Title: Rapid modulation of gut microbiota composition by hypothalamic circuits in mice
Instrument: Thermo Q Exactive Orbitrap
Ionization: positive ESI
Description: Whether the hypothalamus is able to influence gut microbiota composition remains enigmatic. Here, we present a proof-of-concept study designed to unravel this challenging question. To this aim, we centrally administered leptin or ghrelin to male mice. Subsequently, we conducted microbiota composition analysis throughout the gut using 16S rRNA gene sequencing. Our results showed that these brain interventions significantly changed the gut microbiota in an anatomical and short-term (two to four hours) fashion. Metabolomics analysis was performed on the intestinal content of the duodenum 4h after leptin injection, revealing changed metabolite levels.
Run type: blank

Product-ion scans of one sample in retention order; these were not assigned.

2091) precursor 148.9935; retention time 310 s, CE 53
{70.8145, 75}, {77.0427, 90}, {82.4706, 77}, {86.7211, 80}, {90.0502, 100}
{91.5627, 83}

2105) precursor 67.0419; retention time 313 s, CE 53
{53.2410, 94}, {55.5972, 96}, {60.5962, 100}

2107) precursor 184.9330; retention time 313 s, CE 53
{54.3918, 65}, {56.1533, 64}, {57.6785, 77}, {62.1958, 76}, {78.8603, 92}
{81.7324, 76}, {83.5186, 76}, {87.6678, 79}, {92.0008, 100}, {117.6107, 77}
{174.4116, 90}

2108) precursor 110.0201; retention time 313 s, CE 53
{92.0024, 84}, {95.0733, 100}

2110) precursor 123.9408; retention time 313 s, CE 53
{52.0484, 94}, {83.0599, 100}, {103.0958, 99}

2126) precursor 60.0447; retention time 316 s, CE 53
{58.9685, 3}, {59.7823, 3}, {60.0448, 96}, {60.0812, 100}

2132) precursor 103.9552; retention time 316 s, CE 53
{58.0656, 51}, {60.0811, 100}, {92.0017, 46}

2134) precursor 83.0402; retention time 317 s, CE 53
{59.4951, 71}, {61.8156, 100}

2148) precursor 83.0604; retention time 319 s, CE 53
{58.5540, 22}, {83.0605, 100}

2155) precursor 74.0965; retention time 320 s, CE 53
{57.0703, 6}, {74.0966, 100}

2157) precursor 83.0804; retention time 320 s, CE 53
{55.7318, 39}, {70.6931, 36}, {74.0965, 100}

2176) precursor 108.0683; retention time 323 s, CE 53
{54.1895, 78}, {70.2397, 86}, {71.5446, 91}, {76.2346, 84}, {76.8969, 87}
{83.2511, 91}, {94.7921, 84}, {94.7988, 100}, {105.4768, 95}

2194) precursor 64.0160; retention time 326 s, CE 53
{64.0184, 100}

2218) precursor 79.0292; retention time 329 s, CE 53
{52.0187, 100}

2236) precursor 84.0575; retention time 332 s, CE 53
{55.9552, 52}, {56.0500, 100}

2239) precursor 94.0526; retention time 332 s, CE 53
{52.0185, 100}, {52.5095, 61}, {53.0263, 74}, {53.3837, 59}, {59.5762, 67}
{65.1740, 64}, {69.2946, 66}, {80.2728, 65}

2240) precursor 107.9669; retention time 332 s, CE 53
{60.4418, 65}, {67.0417, 100}, {68.4359, 85}, {82.8485, 67}, {97.7872, 68}

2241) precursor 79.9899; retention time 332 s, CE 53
{50.8815, 94}, {61.3970, 99}, {73.5413, 100}

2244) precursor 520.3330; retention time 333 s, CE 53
{89.0599, 32}, {92.0017, 27}, {124.1403, 16}, {449.6706, 17}, {473.6653, 16}
{503.3018, 24}, {520.3331, 100}

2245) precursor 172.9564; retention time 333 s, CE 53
{61.2991, 84}, {62.0195, 88}, {67.4672, 92}, {68.4113, 100}, {92.0048, 98}
{109.9017, 100}, {122.4135, 94}

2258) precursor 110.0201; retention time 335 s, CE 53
{50.0732, 49}, {69.0450, 58}, {92.0045, 85}, {94.0658, 100}, {95.0735, 82}

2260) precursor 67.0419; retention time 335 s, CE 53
{65.6643, 17}, {66.0341, 100}, {67.0293, 99}, {67.0372, 26}

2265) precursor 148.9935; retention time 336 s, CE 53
{56.3084, 88}, {58.7081, 77}, {77.1618, 82}, {136.6068, 100}

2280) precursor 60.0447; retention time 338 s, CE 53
{51.3041, 2}, {57.3764, 2}, {60.0448, 100}

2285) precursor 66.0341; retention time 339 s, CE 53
{50.7122, 5}, {51.5396, 5}, {59.8620, 5}, {59.9977, 5}, {63.8793, 6}
{66.0341, 100}

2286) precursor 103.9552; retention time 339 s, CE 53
{51.7039, 26}, {56.1727, 33}, {58.0653, 32}, {60.0811, 100}, {83.6505, 31}
{102.2951, 35}

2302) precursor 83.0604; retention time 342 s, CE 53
{69.6874, 28}, {83.0605, 100}

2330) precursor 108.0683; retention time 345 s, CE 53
{56.2078, 73}, {60.0754, 70}, {79.3226, 77}, {92.0040, 100}

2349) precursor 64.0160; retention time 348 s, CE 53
{58.2369, 73}, {59.5121, 68}, {60.5054, 83}, {64.0187, 100}

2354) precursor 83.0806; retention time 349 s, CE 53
{55.4268, 73}, {65.2593, 100}, {65.3730, 78}, {70.8071, 84}, {74.0966, 86}

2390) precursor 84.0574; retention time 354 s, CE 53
{50.6065, 67}, {51.6490, 81}, {56.0499, 100}, {60.4473, 91}, {65.7427, 84}
{76.2200, 83}

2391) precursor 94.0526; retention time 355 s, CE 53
{52.0187, 100}, {59.3383, 47}, {60.2404, 47}

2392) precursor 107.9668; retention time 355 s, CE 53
{68.1456, 89}, {73.1575, 87}, {79.6497, 100}, {84.8929, 82}, {87.4737, 91}
{95.7661, 85}

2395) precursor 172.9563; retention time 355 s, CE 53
{59.6333, 69}, {70.1513, 84}, {94.4160, 84}, {97.0503, 78}, {106.8152, 100}
{120.5699, 96}, {123.8651, 91}

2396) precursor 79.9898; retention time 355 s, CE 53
{51.1222, 94}, {62.0712, 87}, {63.7248, 86}, {66.4143, 100}, {74.6994, 94}

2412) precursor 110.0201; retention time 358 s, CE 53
{69.0450, 100}, {92.0004, 66}, {92.0052, 73}

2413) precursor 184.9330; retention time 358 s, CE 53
{50.7011, 80}, {51.1669, 69}, {57.0701, 71}, {60.0880, 67}, {61.7209, 70}
{74.3407, 79}, {92.0048, 100}, {109.1536, 81}

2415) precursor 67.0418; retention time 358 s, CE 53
{50.8320, 100}

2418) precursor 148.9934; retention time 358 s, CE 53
{51.4374, 88}, {51.7134, 69}, {78.4863, 83}, {78.4986, 93}, {121.2183, 100}
{131.6754, 96}, {132.5492, 82}

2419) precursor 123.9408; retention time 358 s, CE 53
{73.9842, 46}, {83.0603, 49}, {94.0654, 100}

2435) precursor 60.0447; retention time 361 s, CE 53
{54.8440, 3}, {55.0898, 3}, {60.0447, 100}

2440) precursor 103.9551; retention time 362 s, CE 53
{58.0656, 54}, {60.0812, 100}, {65.9457, 33}, {92.0037, 35}

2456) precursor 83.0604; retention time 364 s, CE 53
{83.0604, 100}

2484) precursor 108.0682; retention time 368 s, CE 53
{57.1791, 89}, {61.2767, 81}, {82.2856, 89}, {99.2483, 100}, {99.9834, 98}

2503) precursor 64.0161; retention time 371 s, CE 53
{55.4481, 37}, {59.5091, 36}, {64.0185, 100}

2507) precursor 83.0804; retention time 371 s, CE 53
{50.0589, 75}, {51.8941, 78}, {74.0965, 100}

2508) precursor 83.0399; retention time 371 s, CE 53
{51.8743, 83}, {59.6303, 84}, {67.3983, 100}

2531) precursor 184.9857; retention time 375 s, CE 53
{52.3294, 61}, {54.9169, 58}, {60.5973, 64}, {72.4418, 64}, {79.0388, 74}
{92.0036, 100}, {133.6283, 73}

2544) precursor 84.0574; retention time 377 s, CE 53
{53.0026, 100}, {54.0106, 67}, {56.0498, 77}, {65.8873, 89}, {84.0560, 97}

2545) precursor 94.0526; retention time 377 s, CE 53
{52.0185, 100}, {53.0264, 79}, {54.8644, 64}, {69.2768, 70}, {74.3221, 72}
{91.1468, 69}, {91.4948, 71}, {94.0528, 92}

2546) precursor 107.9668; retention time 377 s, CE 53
{58.7317, 79}, {67.0421, 100}, {80.1269, 87}
